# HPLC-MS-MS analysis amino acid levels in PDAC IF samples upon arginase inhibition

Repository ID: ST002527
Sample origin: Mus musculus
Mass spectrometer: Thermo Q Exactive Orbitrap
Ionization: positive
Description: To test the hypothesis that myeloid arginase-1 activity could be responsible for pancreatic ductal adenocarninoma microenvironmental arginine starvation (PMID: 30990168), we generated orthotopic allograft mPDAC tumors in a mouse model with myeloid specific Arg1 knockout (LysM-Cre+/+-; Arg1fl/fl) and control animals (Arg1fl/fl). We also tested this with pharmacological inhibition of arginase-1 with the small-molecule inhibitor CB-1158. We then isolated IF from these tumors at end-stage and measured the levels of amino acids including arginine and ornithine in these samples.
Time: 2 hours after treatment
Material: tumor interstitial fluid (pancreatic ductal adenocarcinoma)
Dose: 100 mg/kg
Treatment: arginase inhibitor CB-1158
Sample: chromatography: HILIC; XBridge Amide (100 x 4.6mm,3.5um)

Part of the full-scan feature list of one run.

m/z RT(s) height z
90.091 526 1.1e6 -
146.092 526 1.0e6 -
147.076 528 8.3e7 1
76.076 528 1.2e7 -
102.055 528 3.2e6 1
104.070 528 2.7e6 -
207.145 528 1.1e6 1
129.066 528 9.6e5 -
247.166 528 8.8e5 1
90.055 529 1.3e7 -
76.039 529 8.3e6 1
137.071 529 4.5e6 1
333.178 529 2.5e6 1
162.076 530 6.9e6 1
171.076 530 3.5e6 1
79.043 530 9.5e5 -
130.050 532 7.0e7 1
185.032 532 1.6e6 -
169.058 532 1.3e6 1
147.076 533 1.6e8 1
216.063 533 3.4e7 1
134.045 533 1.3e7 1
148.079 533 1.0e7 1
114.066 533 4.7e6 -
139.055 533 2.4e6 -
238.045 533 1.9e6 1
431.118 533 9.4e5 1
362.131 533 8.9e5 -
101.071 533 8.6e5 -
146.117 535 6.6e7 1
151.144 535 6.6e7 1
76.076 535 3.2e7 1
348.069 535 7.3e6 1
254.019 535 1.8e6 1
198.052 535 1.4e6 1
229.118 535 8.9e5 1
118.079 536 2.4e6 -
117.084 536 9.8e5 -
156.077 538 5.3e7 1
83.060 538 5.5e6 -
110.071 538 1.4e6 1
396.175 538 8.6e5 -
205.082 538 8.5e5 1
181.119 539 1.4e8 1
165.088 539 5.4e7 -
164.093 539 3.3e7 1
133.061 539 1.8e7 1
176.103 539 1.6e7 1
203.101 539 5.7e6 1
180.116 539 4.4e6 -
159.076 539 3.6e6 1
170.092 539 3.0e6 1
361.231 539 1.9e6 -
182.116 539 1.7e6 -
163.090 539 9.8e5 -
160.133 540 1.8e8 1
106.050 540 5.7e6 1
110.057 540 3.4e6 -
76.039 540 2.4e6 -
173.021 540 1.4e6 -
219.075 542 4.4e7 1
214.058 542 5.3e6 1
120.103 542 1.7e6 -
218.072 542 1.3e6 -
181.112 542 9.9e5 -
74.078 542 8.5e5 -
120.966 542 8.3e5 -
146.165 543 2.8e6 1
126.102 543 1.5e6 1
194.032 543 1.5e6 1
203.043 543 1.3e6 -
360.149 543 1.0e6 1
79.990 545 9.2e6 -
381.078 545 1.0e6 1
208.972 545 8.4e5 -
257.031 546 3.9e6 -
198.089 546 3.5e6 1
181.961 546 1.3e6 -
200.068 546 9.7e5 -
114.031 546 9.6e5 -
166.951 548 4.3e6 1
174.886 549 1.0e6 -
212.842 551 1.5e6 -
479.055 551 1.4e6 1
136.933 551 1.1e6 -
176.875 552 1.3e7 1
94.929 552 6.2e6 -
112.896 552 3.3e6 -
290.883 552 2.7e6 -
372.828 552 1.4e6 -
136.934 552 1.1e6 -
334.873 552 1.0e6 -
114.893 552 8.8e5 -
96.928 552 8.4e5 -
234.917 553 8.8e7 1
332.893 553 4.7e7 1
430.870 553 1.1e7 1
166.950 553 6.8e6 1
122.924 553 1.7e6 -
318.878 553 1.7e6 1
